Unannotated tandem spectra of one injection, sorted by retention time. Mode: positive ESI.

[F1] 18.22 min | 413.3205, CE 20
| m/z | rel. int. |
|---|---|
| 43.0578 | 18 |
| 59.9893 | 3 |
| 142.8804 | 4 |
| 143.8211 | 7 |
| 146.0047 | 3 |
| 147.0779 | 21 |
| 162.8464 | 3 |
| 217.9426 | 3 |
| 220.8059 | 3 |
| 224.2312 | 3 |
| 229.9726 | 16 |
| 239.9703 | 13 |
| 253.1810 | 17 |
| 266.9836 | 3 |
| 271.1576 | 14 |
| 278.2826 | 14 |
| 307.7769 | 3 |
| 413.3214 | 100 |

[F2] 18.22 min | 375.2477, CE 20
| m/z | rel. int. |
|---|---|
| 57.0688 | 5 |
| 116.0498 | 3 |
| 249.1084 | 2 |
| 263.2982 | 1 |
| 313.9788 | 1 |
| 368.6706 | 1 |
| 375.2471 | 100 |

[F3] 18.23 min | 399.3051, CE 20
| m/z | rel. int. |
|---|---|
| 46.0660 | 26 |
| 55.0531 | 10 |
| 57.0687 | 30 |
| 61.0398 | 9 |
| 72.9548 | 2 |
| 87.1172 | 2 |
| 119.0836 | 10 |
| 121.0645 | 9 |
| 134.9563 | 2 |
| 137.1231 | 2 |
| 184.0766 | 7 |
| 185.0762 | 7 |
| 225.0672 | 4 |
| 262.2528 | 6 |
| 283.2567 | 9 |
| 297.2742 | 7 |
| 303.3037 | 7 |
| 320.0063 | 6 |
| 338.3404 | 2 |
| 339.8060 | 3 |
| 340.2729 | 4 |
| 399.3045 | 100 |

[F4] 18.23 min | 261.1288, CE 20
| m/z | rel. int. |
|---|---|
| 41.9883 | 6 |
| 66.0387 | 4 |
| 178.0890 | 24 |
| 261.1282 | 100 |

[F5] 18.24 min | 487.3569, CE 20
| m/z | rel. int. |
|---|---|
| 46.0659 | 11 |
| 77.0257 | 6 |
| 138.1261 | 1 |
| 158.1352 | 5 |
| 176.1483 | 5 |
| 195.0012 | 1 |
| 266.2861 | 8 |
| 350.3733 | 3 |
| 360.2066 | 2 |
| 424.3953 | 20 |
| 425.3951 | 4 |
| 442.4008 | 7 |
| 471.3260 | 4 |
| 471.3829 | 1 |
| 487.3561 | 100 |

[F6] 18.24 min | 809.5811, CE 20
| m/z | rel. int. |
|---|---|
| 69.0337 | 5 |
| 81.0680 | 5 |
| 124.9975 | 10 |
| 146.9808 | 44 |
| 184.0716 | 100 |
| 185.0770 | 5 |
| 185.1169 | 5 |
| 209.1198 | 5 |
| 375.2457 | 5 |
| 597.4859 | 5 |
| 603.5295 | 9 |
| 604.5323 | 5 |
| 605.5629 | 7 |
| 625.5153 | 15 |
| 748.4872 | 8 |
| 749.5088 | 5 |
| 750.4980 | 5 |
| 780.5482 | 16 |
| 781.5416 | 13 |
| 783.5690 | 9 |
| 807.5628 | 15 |
| 809.5792 | 28 |

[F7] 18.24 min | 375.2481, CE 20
| m/z | rel. int. |
|---|---|
| 54.0131 | 1 |
| 57.0705 | 5 |
| 61.0406 | 2 |
| 156.0081 | 1 |
| 180.9579 | 1 |
| 209.1236 | 1 |
| 236.1413 | 1 |
| 249.1087 | 4 |
| 269.9296 | 1 |
| 286.8390 | 2 |
| 294.1088 | 3 |
| 311.0784 | 1 |
| 367.9407 | 1 |
| 375.2474 | 100 |

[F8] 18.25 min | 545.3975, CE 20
| m/z | rel. int. |
|---|---|
| 46.0642 | 2 |
| 111.8774 | 1 |
| 118.1027 | 1 |
| 349.1777 | 3 |
| 367.3311 | 4 |
| 532.3006 | 1 |
| 543.3818 | 3 |
| 543.4107 | 1 |
| 545.3972 | 100 |

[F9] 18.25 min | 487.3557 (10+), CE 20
| m/z | rel. int. |
|---|---|
| 46.0645 | 27 |
| 76.0740 | 6 |
| 158.1358 | 14 |
| 177.1099 | 5 |
| 265.2448 | 4 |
| 271.1526 | 6 |
| 361.2079 | 3 |
| 376.3060 | 4 |
| 424.3926 | 11 |
| 424.4323 | 3 |
| 424.7762 | 4 |
| 425.3947 | 2 |
| 427.3013 | 2 |
| 442.4008 | 13 |
| 443.4045 | 7 |
| 444.4073 | 4 |
| 470.3473 | 3 |
| 487.3576 | 100 |
| 489.2990 | 5 |
| 489.3265 | 4 |
| 489.3652 | 9 |
| 801.4950 | 6 |

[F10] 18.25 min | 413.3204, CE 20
| m/z | rel. int. |
|---|---|
| 45.0323 | 9 |
| 57.0702 | 9 |
| 72.0784 | 8 |
| 107.0692 | 6 |
| 116.0502 | 7 |
| 126.0026 | 3 |
| 132.0562 | 6 |
| 158.0970 | 3 |
| 165.0921 | 9 |
| 213.0512 | 1 |
| 255.2807 | 1 |
| 271.1486 | 7 |
| 286.0338 | 8 |
| 301.1401 | 11 |
| 322.2715 | 5 |
| 359.1066 | 1 |
| 395.4305 | 8 |
| 413.3207 | 100 |

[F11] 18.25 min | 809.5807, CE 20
| m/z | rel. int. |
|---|---|
| 69.0326 | 5 |
| 86.0980 | 5 |
| 109.1017 | 5 |
| 137.1318 | 4 |
| 146.9806 | 35 |
| 184.0717 | 100 |
| 185.0767 | 5 |
| 575.4993 | 4 |
| 577.5106 | 5 |
| 602.5159 | 5 |
| 604.5292 | 5 |
| 624.4972 | 4 |
| 721.4767 | 4 |
| 748.4876 | 4 |
| 750.5156 | 5 |
| 776.5848 | 5 |
| 780.5437 | 11 |
| 782.6141 | 4 |
| 798.6316 | 4 |
| 804.5458 | 4 |
| 807.5655 | 20 |
| 809.5834 | 27 |

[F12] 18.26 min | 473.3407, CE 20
| m/z | rel. int. |
|---|---|
| 66.9795 | 5 |
| 286.8315 | 5 |
| 295.8073 | 5 |
| 327.2048 | 5 |
| 352.3183 | 18 |
| 448.1627 | 5 |
| 473.3412 | 100 |

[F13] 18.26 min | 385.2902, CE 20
| m/z | rel. int. |
|---|---|
| 46.0646 | 15 |
| 162.9748 | 3 |
| 184.0728 | 11 |
| 205.8138 | 3 |
| 338.3378 | 13 |
| 356.7931 | 3 |
| 385.2888 | 100 |

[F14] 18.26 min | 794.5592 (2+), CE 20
| m/z | rel. int. |
|---|---|
| 86.0960 | 12 |
| 146.9814 | 53 |
| 184.0723 | 100 |
| 239.2366 | 14 |
| 313.2649 | 13 |
| 597.4785 | 17 |
| 611.4640 | 14 |
| 622.4822 | 12 |
| 780.5458 | 36 |
| 781.5477 | 22 |
| 782.5507 | 21 |
| 783.5672 | 10 |
| 796.5212 | 19 |
| 796.6063 | 11 |
| 796.8470 | 9 |
| 798.5578 | 9 |
| 804.5424 | 26 |
| 805.5474 | 19 |
| 807.5591 | 16 |
| 808.5760 | 12 |
| 810.5892 | 13 |
| 835.6461 | 9 |

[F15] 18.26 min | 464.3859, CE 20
| m/z | rel. int. |
|---|---|
| 45.0336 | 1 |
| 98.0320 | 1 |
| 177.1120 | 1 |
| 239.0521 | 1 |
| 303.2162 | 1 |
| 327.2187 | 1 |
| 391.2065 | 1 |
| 392.2086 | 1 |
| 400.1327 | 1 |
| 425.3027 | 1 |
| 464.3856 | 100 |

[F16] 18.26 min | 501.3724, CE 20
| m/z | rel. int. |
|---|---|
| 60.0816 | 4 |
| 124.0883 | 3 |
| 146.1075 | 3 |
| 160.9625 | 1 |
| 169.1213 | 1 |
| 212.9934 | 3 |
| 271.1519 | 3 |
| 305.1548 | 3 |
| 431.3492 | 1 |
| 442.3588 | 1 |
| 488.2605 | 3 |
| 501.3718 | 100 |

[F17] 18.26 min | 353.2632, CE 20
| m/z | rel. int. |
|---|---|
| 46.0645 | 61 |
| 58.0023 | 16 |
| 59.9613 | 16 |
| 203.1757 | 100 |
| 221.1890 | 51 |
| 285.1487 | 60 |
| 286.3047 | 16 |

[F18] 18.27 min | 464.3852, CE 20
| m/z | rel. int. |
|---|---|
| 46.0644 | 2 |
| 239.1408 | 1 |
| 243.1193 | 1 |
| 337.1578 | 1 |
| 363.1387 | 1 |
| 395.2554 | 1 |
| 464.3859 | 100 |

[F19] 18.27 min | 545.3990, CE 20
| m/z | rel. int. |
|---|---|
| 45.0332 | 4 |
| 57.0342 | 1 |
| 57.0772 | 3 |
| 60.0450 | 2 |
| 191.8971 | 1 |
| 267.2969 | 1 |
| 292.2305 | 2 |
| 328.2469 | 3 |
| 344.6722 | 1 |
| 349.1840 | 3 |
| 361.9835 | 1 |
| 362.2980 | 2 |
| 401.4607 | 1 |
| 405.9196 | 1 |
| 416.2574 | 2 |
| 425.2288 | 3 |
| 429.2400 | 1 |
| 454.3480 | 1 |
| 485.3398 | 3 |
| 506.1229 | 1 |
| 516.3322 | 2 |
| 545.3978 | 100 |

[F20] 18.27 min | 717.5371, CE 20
| m/z | rel. int. |
|---|---|
| 90.0627 | 6 |
| 184.0723 | 19 |
| 189.1631 | 7 |
| 249.1052 | 6 |
| 257.2276 | 7 |
| 313.1936 | 9 |
| 325.2059 | 13 |
| 333.2025 | 11 |
| 334.2108 | 6 |
| 347.1806 | 8 |
| 349.1967 | 53 |
| 350.2017 | 18 |
| 351.2107 | 31 |
| 351.2305 | 9 |
| 353.2308 | 6 |
| 369.3499 | 10 |
| 378.3109 | 7 |
| 459.2771 | 10 |
| 715.3102 | 14 |
| 715.5020 | 9 |
| 715.5266 | 8 |
| 717.5380 | 100 |

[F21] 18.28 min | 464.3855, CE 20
| m/z | rel. int. |
|---|---|
| 52.9993 | 1 |
| 111.0408 | 1 |
| 114.0642 | 1 |
| 171.1407 | 1 |
| 184.9649 | 1 |
| 197.0184 | 1 |
| 203.0921 | 1 |
| 311.1386 | 1 |
| 405.2362 | 1 |
| 423.0963 | 1 |
| 464.3854 | 100 |

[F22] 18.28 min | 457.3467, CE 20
| m/z | rel. int. |
|---|---|
| 43.0165 | 4 |
| 49.9080 | 1 |
| 62.0048 | 1 |
| 98.1055 | 1 |
| 133.0839 | 5 |
| 142.0773 | 4 |
| 249.0511 | 1 |
| 253.0580 | 3 |
| 253.0806 | 1 |
| 275.1129 | 4 |
| 341.0338 | 3 |
| 364.4308 | 1 |
| 367.1649 | 1 |
| 371.2826 | 1 |
| 440.3890 | 7 |
| 441.3245 | 2 |
| 443.0850 | 1 |
| 457.3459 | 100 |

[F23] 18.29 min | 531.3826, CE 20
| m/z | rel. int. |
|---|---|
| 44.0576 | 19 |
| 48.9621 | 3 |
| 104.1008 | 3 |
| 147.0800 | 10 |
| 178.7993 | 3 |
| 231.7660 | 3 |
| 248.0550 | 3 |
| 289.8741 | 3 |
| 335.1875 | 12 |
| 356.3865 | 3 |
| 385.3014 | 17 |
| 415.7891 | 3 |
| 419.1418 | 7 |
| 442.4047 | 8 |
| 447.0188 | 3 |
| 464.3913 | 13 |
| 531.3841 | 100 |

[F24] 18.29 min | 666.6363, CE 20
| m/z | rel. int. |
|---|---|
| 43.0559 | 6 |
| 57.0713 | 13 |
| 71.0857 | 12 |
| 83.9658 | 2 |
| 109.1015 | 5 |
| 125.0940 | 8 |
| 219.2094 | 4 |
| 258.9552 | 2 |
| 283.2569 | 5 |
| 297.2758 | 25 |
| 300.7531 | 2 |
| 324.9850 | 7 |
| 325.3050 | 33 |
| 326.3110 | 11 |
| 353.4107 | 2 |
| 369.3476 | 4 |
| 408.2891 | 5 |
| 442.4052 | 6 |
| 605.4908 | 5 |
| 646.6426 | 5 |
| 664.4573 | 9 |
| 666.6376 | 100 |

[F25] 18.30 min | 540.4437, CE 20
| m/z | rel. int. |
|---|---|
| 45.0332 | 100 |
| 60.0450 | 15 |
| 96.1137 | 3 |
| 159.9551 | 3 |
| 167.0633 | 21 |
| 175.9859 | 3 |
| 197.2283 | 13 |
| 221.1334 | 12 |
| 222.1388 | 14 |
| 223.8478 | 3 |
| 234.7955 | 3 |
| 260.9165 | 3 |
| 327.1993 | 74 |
| 328.2008 | 17 |
| 330.2147 | 18 |
| 428.2522 | 7 |
| 435.9815 | 13 |
| 521.2799 | 7 |
| 521.5176 | 8 |
| 523.4182 | 7 |
| 538.5853 | 13 |
| 540.4381 | 19 |

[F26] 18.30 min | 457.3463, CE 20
| m/z | rel. int. |
|---|---|
| 99.0997 | 1 |
| 112.0884 | 3 |
| 148.8367 | 1 |
| 158.1319 | 2 |
| 208.0427 | 3 |
| 253.0031 | 1 |
| 291.2321 | 3 |
| 315.1921 | 2 |
| 345.2145 | 2 |
| 376.7540 | 1 |
| 384.4256 | 1 |
| 457.3469 | 100 |

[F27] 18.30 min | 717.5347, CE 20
| m/z | rel. int. |
|---|---|
| 46.0654 | 8 |
| 57.0687 | 7 |
| 123.1164 | 5 |
| 137.1290 | 7 |
| 161.1344 | 4 |
| 184.0717 | 7 |
| 187.1481 | 5 |
| 261.1470 | 5 |
| 275.0329 | 8 |
| 279.1927 | 5 |
| 287.2715 | 6 |
| 317.2042 | 6 |
| 333.2022 | 7 |
| 334.1702 | 5 |
| 335.2153 | 5 |
| 349.1965 | 27 |
| 349.2326 | 4 |
| 351.2052 | 10 |
| 351.2250 | 7 |
| 577.5043 | 6 |
| 715.5227 | 15 |
| 717.5377 | 100 |

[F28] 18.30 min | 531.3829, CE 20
| m/z | rel. int. |
|---|---|
| 256.8047 | 2 |
| 267.9346 | 2 |
| 279.0694 | 2 |
| 283.2577 | 4 |
| 350.1844 | 4 |
| 356.1172 | 5 |
| 386.3262 | 2 |
| 515.3573 | 10 |
| 529.3675 | 8 |
| 529.3958 | 9 |
| 531.3831 | 100 |

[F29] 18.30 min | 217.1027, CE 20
| m/z | rel. int. |
|---|---|
| 56.3032 | 20 |
| 62.3717 | 20 |
| 84.3205 | 20 |
| 112.0738 | 100 |
| 145.5379 | 20 |
| 153.1317 | 20 |
| 217.1054 | 84 |

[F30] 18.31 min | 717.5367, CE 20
| m/z | rel. int. |
|---|---|
| 45.0312 | 19 |
| 147.1142 | 18 |
| 184.0728 | 22 |
| 193.1929 | 10 |
| 215.1795 | 19 |
| 301.2080 | 10 |
| 331.1854 | 9 |
| 333.2018 | 25 |
| 335.2167 | 15 |
| 347.1790 | 15 |
| 349.1934 | 17 |
| 350.1946 | 22 |
| 351.2100 | 48 |
| 361.1370 | 13 |
| 369.3528 | 11 |
| 436.2287 | 10 |
| 589.4577 | 10 |
| 591.4315 | 9 |
| 617.9316 | 11 |
| 699.5308 | 11 |
| 715.5375 | 21 |
| 717.5370 | 100 |

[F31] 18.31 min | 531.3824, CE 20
| m/z | rel. int. |
|---|---|
| 46.0636 | 7 |
| 71.0841 | 4 |
| 125.8648 | 1 |
| 125.9036 | 1 |
| 158.1337 | 8 |
| 242.0958 | 1 |
| 271.2093 | 1 |
| 278.3033 | 1 |
| 291.2248 | 6 |
| 379.0210 | 1 |
| 379.4097 | 1 |
| 388.2068 | 2 |
| 444.2086 | 1 |
| 473.3184 | 4 |
| 531.3811 | 100 |

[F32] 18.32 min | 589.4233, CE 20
| m/z | rel. int. |
|---|---|
| 41.9481 | 1 |
| 51.9822 | 1 |
| 71.9194 | 1 |
| 135.1152 | 2 |
| 142.9364 | 3 |
| 151.0461 | 1 |
| 195.1198 | 4 |
| 228.1528 | 1 |
| 243.9530 | 1 |
| 255.9317 | 5 |
| 274.3112 | 1 |
| 274.9051 | 1 |
| 291.2296 | 3 |
| 361.1941 | 4 |
| 412.6925 | 1 |
| 435.3033 | 3 |
| 483.3034 | 3 |
| 550.1805 | 1 |
| 589.4232 | 100 |

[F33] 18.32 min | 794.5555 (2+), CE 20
| m/z | rel. int. |
|---|---|
| 43.0178 | 22 |
| 86.0963 | 21 |
| 184.0733 | 100 |
| 185.0753 | 28 |
| 477.2585 | 22 |
| 575.4983 | 59 |
| 587.5010 | 19 |
| 611.4570 | 20 |
| 621.4795 | 23 |
| 723.4893 | 21 |
| 780.5449 | 97 |
| 781.5436 | 48 |
| 782.5548 | 81 |
| 792.5216 | 24 |
| 796.5101 | 38 |
| 796.5307 | 37 |
| 796.5735 | 24 |
| 797.5289 | 21 |
| 804.5480 | 37 |
| 808.5776 | 40 |
| 809.5703 | 27 |
| 956.3952 | 20 |

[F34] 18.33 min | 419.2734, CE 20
| m/z | rel. int. |
|---|---|
| 43.0527 | 2 |
| 44.0128 | 3 |
| 81.9403 | 1 |
| 122.0602 | 3 |
| 133.0855 | 2 |
| 151.0136 | 3 |
| 171.0766 | 2 |
| 237.1376 | 3 |
| 284.7053 | 3 |
| 374.2968 | 1 |
| 405.1409 | 2 |
| 419.2737 | 100 |

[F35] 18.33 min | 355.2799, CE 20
| m/z | rel. int. |
|---|---|
| 41.0379 | 18 |
| 45.0363 | 16 |
| 55.0544 | 23 |
| 71.0740 | 23 |
| 83.0842 | 16 |
| 125.9953 | 3 |
| 139.0849 | 22 |
| 239.1938 | 16 |
| 242.0058 | 14 |
| 253.8413 | 3 |
| 267.9989 | 15 |
| 270.3351 | 3 |
| 340.0444 | 12 |
| 355.2780 | 100 |

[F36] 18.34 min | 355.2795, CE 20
| m/z | rel. int. |
|---|---|
| 58.0634 | 67 |
| 123.1155 | 9 |
| 153.1280 | 13 |
| 201.0703 | 3 |
| 230.8816 | 3 |
| 237.2179 | 12 |
| 239.7684 | 3 |
| 355.2786 | 100 |

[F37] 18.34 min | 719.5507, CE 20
| m/z | rel. int. |
|---|---|
| 40.9612 | 11 |
| 86.0966 | 11 |
| 105.0686 | 16 |
| 109.0986 | 12 |
| 175.1461 | 10 |
| 184.0707 | 10 |
| 211.2454 | 14 |
| 239.1220 | 14 |
| 303.2088 | 16 |
| 331.2229 | 10 |
| 335.2163 | 13 |
| 349.1932 | 51 |
| 349.2305 | 11 |
| 351.2090 | 40 |
| 352.2133 | 13 |
| 353.2253 | 40 |
| 370.3482 | 20 |
| 613.4459 | 17 |
| 717.5130 | 47 |
| 717.5385 | 86 |
| 718.0214 | 14 |
| 719.5535 | 100 |

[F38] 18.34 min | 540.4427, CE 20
| m/z | rel. int. |
|---|---|
| 45.0333 | 100 |
| 60.0464 | 19 |
| 137.0053 | 3 |
| 194.8871 | 3 |
| 204.9984 | 3 |
| 221.1376 | 20 |
| 222.8756 | 18 |
| 327.2001 | 44 |
| 328.2016 | 20 |
| 341.1784 | 5 |
| 409.1496 | 3 |
| 442.4013 | 10 |
| 471.2992 | 3 |
| 522.9142 | 3 |
| 534.8638 | 3 |

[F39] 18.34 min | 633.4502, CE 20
| m/z | rel. int. |
|---|---|
| 41.0382 | 6 |
| 51.9426 | 2 |
| 69.0482 | 2 |
| 93.1264 | 2 |
| 131.9170 | 2 |
| 156.0750 | 9 |
| 201.1304 | 8 |
| 256.2329 | 8 |
| 262.2607 | 7 |
| 264.2681 | 12 |
| 265.1397 | 7 |
| 373.8309 | 2 |
| 425.1486 | 8 |
| 437.2439 | 5 |
| 465.2892 | 4 |
| 472.4054 | 2 |
| 587.4660 | 4 |
| 614.5803 | 5 |
| 618.5137 | 3 |
| 631.4474 | 9 |
| 631.4861 | 6 |
| 633.4522 | 100 |

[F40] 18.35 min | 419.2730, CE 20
| m/z | rel. int. |
|---|---|
| 57.0744 | 3 |
| 171.0626 | 2 |
| 202.1817 | 1 |
| 213.9557 | 2 |
| 303.2133 | 2 |
| 331.2458 | 1 |
| 366.4140 | 1 |
| 387.7114 | 1 |
| 411.3654 | 1 |
| 419.2740 | 100 |

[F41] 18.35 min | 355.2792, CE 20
| m/z | rel. int. |
|---|---|
| 46.0646 | 11 |
| 97.0626 | 11 |
| 138.0707 | 18 |
| 149.9548 | 3 |
| 303.3029 | 6 |
| 355.2778 | 100 |

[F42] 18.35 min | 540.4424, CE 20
| m/z | rel. int. |
|---|---|
| 45.0337 | 100 |
| 89.0581 | 15 |
| 171.0543 | 3 |
| 206.0800 | 3 |
| 208.9694 | 20 |
| 233.7539 | 3 |
| 244.7294 | 3 |
| 254.2827 | 12 |
| 257.2458 | 16 |
| 283.1732 | 10 |
| 327.1972 | 58 |
| 327.2218 | 3 |
| 337.0580 | 3 |
| 372.0583 | 3 |
| 390.2379 | 6 |
| 414.9242 | 3 |
| 449.1481 | 3 |
| 464.5225 | 7 |
| 483.0519 | 13 |
| 508.5444 | 3 |
| 538.3961 | 11 |
| 540.4391 | 36 |

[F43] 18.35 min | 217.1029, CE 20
| m/z | rel. int. |
|---|---|
| 67.2783 | 100 |
| 144.7502 | 100 |
| 160.9705 | 100 |
| 196.8536 | 100 |
| 205.1965 | 100 |

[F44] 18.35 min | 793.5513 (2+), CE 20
| m/z | rel. int. |
|---|---|
| 104.1056 | 16 |
| 137.1319 | 13 |
| 146.9802 | 100 |
| 184.0732 | 48 |
| 254.1439 | 14 |
| 369.3461 | 16 |
| 489.2402 | 14 |
| 611.4745 | 15 |
| 621.4833 | 15 |
| 625.5037 | 13 |
| 626.5778 | 21 |
| 780.5446 | 54 |
| 781.5544 | 18 |
| 782.5579 | 55 |
| 793.5519 | 23 |
| 796.5200 | 14 |
| 804.5463 | 20 |
| 805.5439 | 16 |
| 806.5643 | 17 |
| 806.5787 | 17 |
| 807.5617 | 27 |
| 808.5743 | 32 |

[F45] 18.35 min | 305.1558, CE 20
| m/z | rel. int. |
|---|---|
| 49.6685 | 7 |
| 51.9539 | 7 |
| 54.0038 | 7 |
| 70.5491 | 7 |
| 71.6850 | 7 |
| 93.6610 | 7 |
| 96.6074 | 7 |
| 114.8831 | 7 |
| 119.7414 | 35 |
| 204.5531 | 7 |
| 217.6596 | 7 |
| 257.1575 | 7 |
| 266.8449 | 7 |
| 305.1538 | 100 |

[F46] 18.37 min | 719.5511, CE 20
| m/z | rel. int. |
|---|---|
| 117.0888 | 7 |
| 119.0822 | 7 |
| 121.0990 | 6 |
| 131.0840 | 6 |
| 184.0724 | 7 |
| 195.1729 | 6 |
| 222.1176 | 6 |
| 277.1430 | 8 |
| 287.2713 | 6 |
| 305.2048 | 5 |
| 335.2192 | 14 |
| 349.1940 | 31 |
| 351.2113 | 25 |
| 352.2164 | 11 |
| 353.2260 | 41 |
| 369.3460 | 7 |
| 371.3500 | 6 |
| 570.4627 | 8 |
| 586.5989 | 6 |
| 717.5400 | 55 |
| 717.6347 | 6 |
| 719.5529 | 100 |

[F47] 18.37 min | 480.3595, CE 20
| m/z | rel. int. |
|---|---|
| 40.9665 | 26 |
| 45.0333 | 100 |
| 46.0656 | 54 |
| 128.0675 | 28 |
| 133.0862 | 19 |
| 134.0902 | 46 |
| 155.8825 | 6 |
| 158.8755 | 6 |
| 171.0013 | 15 |
| 221.1586 | 34 |
| 240.1518 | 13 |
| 250.1874 | 10 |
| 265.9624 | 6 |
| 283.1729 | 88 |
| 324.1836 | 21 |
| 326.2101 | 31 |
| 408.6729 | 6 |
| 426.0496 | 6 |
| 435.3060 | 31 |
| 480.3575 | 74 |

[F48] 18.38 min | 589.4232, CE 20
| m/z | rel. int. |
|---|---|
| 96.9522 | 1 |
| 142.0999 | 1 |
| 178.1167 | 3 |
| 336.1813 | 1 |
| 365.8152 | 1 |
| 373.2360 | 4 |
| 404.0794 | 3 |
| 408.8191 | 1 |
| 443.4034 | 3 |
| 467.3320 | 3 |
| 501.2832 | 1 |
| 579.7281 | 1 |
| 589.4246 | 100 |

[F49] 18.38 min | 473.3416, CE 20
| m/z | rel. int. |
|---|---|
| 57.0698 | 16 |
| 110.1518 | 3 |
| 244.2772 | 3 |
| 255.9240 | 3 |
| 360.7943 | 3 |
| 409.3976 | 3 |
| 426.3902 | 12 |
| 459.2901 | 9 |
| 473.3405 | 100 |

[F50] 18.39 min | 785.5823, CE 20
| m/z | rel. int. |
|---|---|
| 60.0455 | 3 |
| 60.0811 | 3 |
| 124.9973 | 8 |
| 146.9800 | 3 |
| 184.0724 | 100 |
| 185.0739 | 5 |
| 186.0807 | 3 |
| 783.5636 | 21 |
| 785.5817 | 13 |

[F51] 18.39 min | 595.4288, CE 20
| m/z | rel. int. |
|---|---|
| 84.0191 | 3 |
| 91.9199 | 3 |
| 116.9679 | 3 |
| 145.1003 | 8 |
| 177.0529 | 8 |
| 227.0862 | 6 |
| 313.2384 | 8 |
| 321.9888 | 3 |
| 450.1947 | 3 |
| 515.6078 | 3 |
| 582.6761 | 3 |
| 593.4470 | 10 |
| 593.4730 | 8 |
| 595.4280 | 100 |

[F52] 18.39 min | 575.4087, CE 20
| m/z | rel. int. |
|---|---|
| 102.0900 | 10 |
| 125.1309 | 4 |
| 148.9227 | 8 |
| 206.0889 | 6 |
| 242.1720 | 6 |
| 283.2756 | 2 |
| 334.2395 | 6 |
| 352.3095 | 2 |
| 381.1352 | 5 |
| 401.6559 | 2 |
| 404.3195 | 6 |
| 450.4482 | 2 |
| 464.3845 | 6 |
| 465.3876 | 10 |
| 504.3241 | 10 |
| 516.6077 | 2 |
| 575.4068 | 100 |

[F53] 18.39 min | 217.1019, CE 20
| m/z | rel. int. |
|---|---|
| 57.0701 | 100 |
| 62.6401 | 18 |
| 136.4283 | 18 |
| 156.1735 | 82 |
| 178.5976 | 18 |
| 206.5134 | 18 |

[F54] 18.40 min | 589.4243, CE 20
| m/z | rel. int. |
|---|---|
| 45.0377 | 7 |
| 60.0833 | 6 |
| 249.9320 | 7 |
| 282.2269 | 8 |
| 283.2595 | 5 |
| 293.9932 | 3 |
| 325.6997 | 1 |
| 409.0034 | 1 |
| 541.2950 | 1 |
| 589.4243 | 100 |

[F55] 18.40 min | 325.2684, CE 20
| m/z | rel. int. |
|---|---|
| 42.0439 | 6 |
| 106.9911 | 6 |
| 197.9735 | 14 |
| 320.7941 | 6 |
| 325.2703 | 100 |

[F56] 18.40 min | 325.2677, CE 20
| m/z | rel. int. |
|---|---|
| 45.0332 | 14 |
| 102.8633 | 3 |
| 113.0124 | 3 |
| 146.1035 | 3 |
| 201.0441 | 10 |
| 241.8024 | 3 |
| 325.2673 | 100 |

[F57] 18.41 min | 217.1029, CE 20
| m/z | rel. int. |
|---|---|
| 60.1794 | 8 |
| 70.0640 | 41 |
| 78.2926 | 8 |
| 123.1186 | 8 |
| 217.1018 | 100 |

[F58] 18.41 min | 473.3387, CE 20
| m/z | rel. int. |
|---|---|
| 40.9597 | 8 |
| 41.0387 | 17 |
| 84.8640 | 3 |
| 184.0711 | 18 |
| 206.1502 | 18 |
| 398.2235 | 3 |
| 473.3430 | 100 |

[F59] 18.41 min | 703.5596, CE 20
| m/z | rel. int. |
|---|---|
| 59.0494 | 4 |
| 107.0872 | 5 |
| 136.0470 | 4 |
| 177.1138 | 3 |
| 184.0717 | 21 |
| 189.0920 | 5 |
| 195.1003 | 4 |
| 281.0474 | 4 |
| 319.2175 | 3 |
| 333.1993 | 28 |
| 334.2033 | 13 |
| 335.2176 | 61 |
| 336.2198 | 11 |
| 337.2245 | 5 |
| 355.0675 | 5 |
| 364.1754 | 4 |
| 369.3467 | 7 |
| 591.4587 | 3 |
| 688.4102 | 3 |
| 701.5416 | 37 |
| 701.5940 | 4 |
| 703.5593 | 100 |

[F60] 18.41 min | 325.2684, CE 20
| m/z | rel. int. |
|---|---|
| 57.0699 | 32 |
| 92.8899 | 5 |
| 194.1418 | 5 |
| 279.0882 | 14 |
| 282.1659 | 24 |
| 307.9148 | 5 |
| 325.2689 | 100 |

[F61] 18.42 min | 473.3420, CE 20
| m/z | rel. int. |
|---|---|
| 46.0653 | 19 |
| 75.0260 | 17 |
| 100.0831 | 3 |
| 162.0771 | 3 |
| 212.8649 | 9 |
| 256.8148 | 3 |
| 265.8343 | 3 |
| 275.1963 | 13 |
| 295.2133 | 8 |
| 319.7140 | 3 |
| 424.4065 | 11 |
| 454.3401 | 10 |
| 473.3432 | 100 |

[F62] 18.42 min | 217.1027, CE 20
| m/z | rel. int. |
|---|---|
| 46.0654 | 100 |
| 47.5753 | 20 |
| 58.3115 | 20 |
| 67.6010 | 20 |
| 89.5812 | 20 |
| 97.4372 | 23 |
| 107.7354 | 20 |
| 167.5593 | 23 |
| 217.1016 | 73 |

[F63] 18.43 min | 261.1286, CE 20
| m/z | rel. int. |
|---|---|
| 83.4338 | 4 |
| 109.8122 | 4 |
| 123.4502 | 4 |
| 217.3559 | 4 |
| 243.1023 | 14 |
| 261.1301 | 100 |

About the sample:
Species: Homo sapiens
Mass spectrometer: Bruker TIMS tof MS
This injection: extract: FASP residue (concentrate); material: urine; chromatography: Reversed phase; Bruker Intensity Solo 1.8 C18-2 (2.1 × 100 mm 1.8 μm 90 Å)
Dataset: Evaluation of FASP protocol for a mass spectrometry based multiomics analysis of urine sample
